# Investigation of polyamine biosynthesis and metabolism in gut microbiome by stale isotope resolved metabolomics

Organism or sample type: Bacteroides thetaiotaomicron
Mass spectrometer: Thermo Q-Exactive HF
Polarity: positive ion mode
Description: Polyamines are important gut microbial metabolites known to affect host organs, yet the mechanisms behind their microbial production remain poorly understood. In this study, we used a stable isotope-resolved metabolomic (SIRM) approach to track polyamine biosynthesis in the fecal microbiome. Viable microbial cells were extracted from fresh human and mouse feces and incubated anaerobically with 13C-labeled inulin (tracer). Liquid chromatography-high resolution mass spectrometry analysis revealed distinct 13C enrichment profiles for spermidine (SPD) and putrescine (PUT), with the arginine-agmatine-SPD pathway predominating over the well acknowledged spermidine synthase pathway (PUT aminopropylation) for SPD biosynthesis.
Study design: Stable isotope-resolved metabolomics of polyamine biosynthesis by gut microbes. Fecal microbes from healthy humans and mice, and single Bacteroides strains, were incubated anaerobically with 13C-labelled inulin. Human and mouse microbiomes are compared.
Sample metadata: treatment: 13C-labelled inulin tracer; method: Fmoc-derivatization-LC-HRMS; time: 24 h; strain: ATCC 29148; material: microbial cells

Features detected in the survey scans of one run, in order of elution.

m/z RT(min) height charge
391.2729 13.74 8.0e6 -
124.0871 13.89 1.3e7 1
83.0610 13.89 8.9e6 -
354.3365 13.97 1.1e7 1
812.3692 14.04 1.0e7 1
83.0610 14.07 1.0e7 1
312.3261 14.07 8.7e6 -
124.0871 14.14 2.4e7 1
123.0793 14.14 9.9e6 1
124.0871 14.28 1.3e7 -
123.0793 14.31 9.1e6 -
226.1802 14.34 7.4e7 1
228.1959 14.34 3.2e7 1
209.1537 14.34 1.7e7 1
208.1697 14.34 1.6e7 1
244.1908 14.34 1.4e7 1
198.1853 14.34 1.0e7 -
191.1431 14.34 1.0e7 -
173.1326 14.34 9.9e6 1
408.3083 14.34 9.1e6 1
340.3484 14.40 3.5e7 1
83.0610 14.40 1.1e7 1
675.6760 14.42 1.1e8 1
685.4353 14.43 1.1e7 1
338.3413 14.46 1.2e9 1
321.3153 14.46 1.6e7 1
124.0872 14.56 2.0e7 1
83.0610 14.57 9.3e6 -
83.0610 14.63 9.6e6 -
83.0610 14.71 1.5e7 -
228.1959 14.76 5.0e7 1
226.1802 14.76 4.4e7 1
244.1908 14.76 3.4e7 1
334.3105 14.76 1.8e7 1
208.1697 14.76 9.3e6 1
209.1537 14.76 8.8e6 1
408.3084 14.79 1.1e7 -
665.4601 14.79 8.8e6 -
124.0871 14.83 1.4e7 -
83.0610 14.83 9.3e6 -
